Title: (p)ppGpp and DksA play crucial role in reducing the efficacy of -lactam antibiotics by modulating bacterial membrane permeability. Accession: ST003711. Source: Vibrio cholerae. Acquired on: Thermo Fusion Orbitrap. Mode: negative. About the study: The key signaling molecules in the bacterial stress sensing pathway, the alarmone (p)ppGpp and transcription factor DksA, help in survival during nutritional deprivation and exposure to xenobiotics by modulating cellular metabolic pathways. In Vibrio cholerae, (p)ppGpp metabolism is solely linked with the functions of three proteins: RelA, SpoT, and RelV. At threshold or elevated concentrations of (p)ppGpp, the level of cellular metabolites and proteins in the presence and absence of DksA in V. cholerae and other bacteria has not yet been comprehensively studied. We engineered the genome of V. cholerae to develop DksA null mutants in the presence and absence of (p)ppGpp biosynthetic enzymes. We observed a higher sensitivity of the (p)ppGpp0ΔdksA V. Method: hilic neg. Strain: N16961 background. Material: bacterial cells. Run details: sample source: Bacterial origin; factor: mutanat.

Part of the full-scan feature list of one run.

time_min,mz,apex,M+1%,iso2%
5.64,157.0507,4.7e3,-,-
5.64,370.6924,4.4e3,-,-
5.67,201.0255,5.0e4,14,15
5.67,261.9788,1.4e4,-,-
5.67,168.9141,1.0e4,-,-
5.67,296.7598,7.5e3,-,-
5.67,166.9961,6.9e3,-,-
5.67,282.8089,6.5e3,-,-
5.67,169.8770,6.3e3,-,-
5.67,93.0092,6.0e3,-,-
5.67,222.8271,4.6e3,-,-
5.67,462.5953,4.6e3,-,-
5.70,128.9594,4.2e4,-,-
5.70,145.0505,2.9e4,-,-
5.70,182.9701,2.1e4,-,-
5.70,173.0931,1.6e4,-,-
5.70,236.9714,1.4e4,-,-
5.70,187.0098,1.3e4,-,-
5.70,141.0556,9.2e3,-,-
5.70,185.0455,8.4e3,-,-
5.70,280.9475,7.6e3,-,-
5.70,125.0355,7.2e3,-,-
5.70,97.0657,7.2e3,-,-
5.70,338.7756,7.1e3,-,-
5.70,123.0279,6.9e3,-,-
5.70,231.9786,6.9e3,-,-
5.70,336.7783,6.7e3,-,-
5.70,304.8562,5.4e3,-,-
5.70,272.8745,5.2e3,-,-
5.70,280.0078,5.2e3,-,-
5.70,220.9440,4.7e3,-,-
5.73,135.9208,2.7e4,-,-
5.73,405.2470,1.9e4,-,-
5.73,316.7282,8.5e3,-,-
5.73,342.2513,7.8e3,-,-
5.73,314.8850,7.5e3,-,-
5.73,173.0819,7.0e3,-,-
5.73,402.2725,6.8e3,-,-
5.73,159.9922,6.1e3,-,-
5.73,328.9006,6.0e3,-,-
5.73,320.8042,5.7e3,-,-
5.73,352.9451,5.7e3,-,-
5.73,113.0606,5.6e3,-,-
5.73,306.8535,5.2e3,-,-
5.73,472.6066,4.7e3,-,-
5.73,454.6354,4.5e3,-,-
5.76,134.9433,3.1e4,-,-
5.76,143.9155,1.2e4,-,-
5.76,215.1038,1.1e4,-,-
5.76,254.9681,1.0e4,-,-
5.76,240.7983,9.0e3,-,-
5.76,314.9803,8.4e3,-,-
5.76,322.7442,8.1e3,-,-
5.76,240.9524,7.5e3,-,-
5.76,388.6639,7.0e3,-,-
5.76,175.0724,6.5e3,-,-
5.76,241.1811,6.2e3,-,-
5.76,180.0877,5.6e3,-,-
5.76,155.0712,5.6e3,-,-
5.76,370.8514,5.3e3,-,-
5.76,158.9700,5.2e3,-,-
5.76,412.7083,4.8e3,-,-
5.76,183.1026,4.7e3,-,-
5.79,116.9723,5.2e4,-,-
5.79,261.0553,1.9e4,-,-
5.79,227.0329,1.2e4,-,-
5.79,314.7311,1.2e4,-,-
5.79,312.7337,1.1e4,-,-
5.79,298.7569,1.0e4,-,-
5.79,134.9255,9.6e3,-,-
5.79,320.7469,8.9e3,-,-
5.79,262.8456,8.0e3,-,-
5.79,310.9943,8.0e3,-,-
5.79,453.6003,7.2e3,-,-
5.79,296.9189,7.2e3,-,-
5.79,372.6896,6.4e3,-,-
5.79,230.8403,6.4e3,-,-
5.79,360.8227,6.4e3,-,-
5.79,404.7472,5.4e3,-,-
5.79,246.8716,5.3e3,-,-
5.79,494.6536,5.0e3,-,-
5.79,224.8242,5.0e3,-,-
5.79,398.6739,4.5e3,-,-
5.79,162.9398,4.4e3,-,-
5.82,131.0348,4.1e4,-,-
5.82,165.0404,3.8e4,-,-
5.82,188.9362,3.0e4,-,-
5.82,212.9807,1.9e4,-,-
5.82,172.9622,1.6e4,-,-
5.82,218.0671,1.1e4,-,-
5.82,275.0541,1.1e4,-,-
5.82,238.8011,1.0e4,-,-
5.82,197.0067,1.0e4,-,-
5.82,264.8428,7.1e3,-,-
5.82,470.6092,7.1e3,-,-
5.82,248.8115,6.3e3,-,-
5.82,368.8931,6.2e3,-,-
5.82,362.8201,6.2e3,-,-
5.82,396.6767,5.8e3,-,-
5.82,328.8174,5.5e3,-,-
5.82,344.8487,5.5e3,-,-
5.82,442.7685,5.4e3,-,-
5.82,322.8014,5.4e3,-,-
5.82,144.0454,5.3e3,-,-
5.82,338.9295,5.1e3,-,-
5.82,380.7027,5.0e3,-,-
5.82,143.9913,4.8e3,-,-
5.85,417.5715,1.9e4,-,-
5.85,118.9694,1.7e4,-,-
5.85,174.9924,1.5e4,-,-
5.85,368.8358,9.6e3,-,-
5.85,102.0559,8.8e3,-,-
5.85,346.7887,8.1e3,-,-
5.85,167.9971,7.6e3,-,-
5.85,171.0661,6.9e3,-,-
5.85,384.8672,6.6e3,-,-
5.85,306.7702,6.2e3,-,-
5.85,159.9652,6.2e3,-,-
5.85,420.7212,5.6e3,-,-
5.85,346.8461,5.5e3,-,-
5.85,442.8258,5.3e3,-,-
5.85,418.7240,5.1e3,-,-
5.85,396.7340,5.1e3,-,-
5.85,434.7552,4.8e3,-,-
5.85,136.0402,4.8e3,-,-
5.85,280.8875,4.7e3,-,-
5.88,251.0774,1.9e4,-,-
5.88,103.0035,1.2e4,-,-
5.88,386.6664,6.2e3,-,-
5.88,166.9750,5.8e3,-,-
5.90,205.0830,4.2e4,-,-
5.90,85.0293,3.9e4,-,-
5.90,103.0399,3.5e4,-,-
5.90,258.9185,2.9e4,-,-
5.90,540.0542,1.9e4,-,-
5.90,229.9525,1.8e4,-,-
5.90,242.9446,1.4e4,-,-
5.90,130.0508,1.2e4,-,-
5.90,260.9157,1.2e4,-,-
5.90,243.0181,1.1e4,-,-
5.90,334.8484,1.0e4,-,-
5.90,332.8511,1.0e4,-,-
5.90,286.8900,9.9e3,-,-
5.90,282.9630,9.3e3,-,-
5.90,170.0451,7.9e3,-,-
5.90,112.0402,7.1e3,-,-
5.90,159.0662,5.6e3,-,-
5.90,143.0348,5.4e3,-,-
5.90,288.8876,4.5e3,-,-
5.93,808.1192,3.0e4,27,-
5.93,156.0301,2.5e4,-,-
5.93,189.0880,2.4e4,-,-
5.93,209.0667,2.2e4,-,-
5.93,177.0404,2.1e4,-,-
5.93,114.0195,1.5e4,-,-
5.93,846.0750,1.3e4,35,-
5.93,295.0340,1.2e4,-,-
5.93,161.0566,1.0e4,-,-
5.93,254.8848,9.6e3,-,-
5.93,310.9345,8.2e3,-,-
5.93,405.5443,8.1e3,-,-
5.93,374.0873,7.8e3,-,-
5.93,143.0210,6.6e3,-,-
5.93,160.0250,6.1e3,-,-
5.93,370.8334,5.9e3,-,-
5.93,270.9161,5.5e3,-,-
5.93,373.1729,4.5e3,-,-
5.96,98.9667,5.1e4,-,-
5.96,356.9928,3.3e4,-,-
5.96,195.0510,3.3e4,-,-
5.96,170.8332,2.3e4,-,-
5.96,243.0624,1.9e4,-,-
5.96,390.9530,1.6e4,-,-
5.96,346.1621,1.4e4,-,-
5.96,250.0934,1.3e4,-,-
5.96,155.0462,1.2e4,-,-
5.96,344.7913,9.2e3,-,-
5.96,246.8143,8.7e3,-,-
5.96,272.8563,7.0e3,-,-
5.96,213.1497,6.9e3,-,-
5.96,556.0491,6.4e3,-,-
5.96,203.0562,5.5e3,-,-
5.99,383.0524,4.1e4,-,-
5.99,468.0330,3.8e4,-,-
5.99,425.5690,2.4e4,-,-
5.99,234.0620,2.2e4,-,-
5.99,316.1516,2.1e4,-,-
5.99,766.1084,1.8e4,-,-
5.99,270.8588,1.4e4,-,-
5.99,352.8619,6.7e3,-,-
6.02,580.0468,3.0e4,-,-
6.02,191.0673,1.9e4,-,-
6.02,72.9929,1.4e4,-,-
6.02,351.9975,1.1e4,-,-
6.02,169.8770,8.7e3,-,-
6.05,257.9344,5.3e4,-,-
6.05,717.2952,4.6e4,30,-
6.05,175.0247,4.0e4,-,-
6.05,358.1440,3.5e4,-,-
6.05,136.8916,3.4e4,-,-
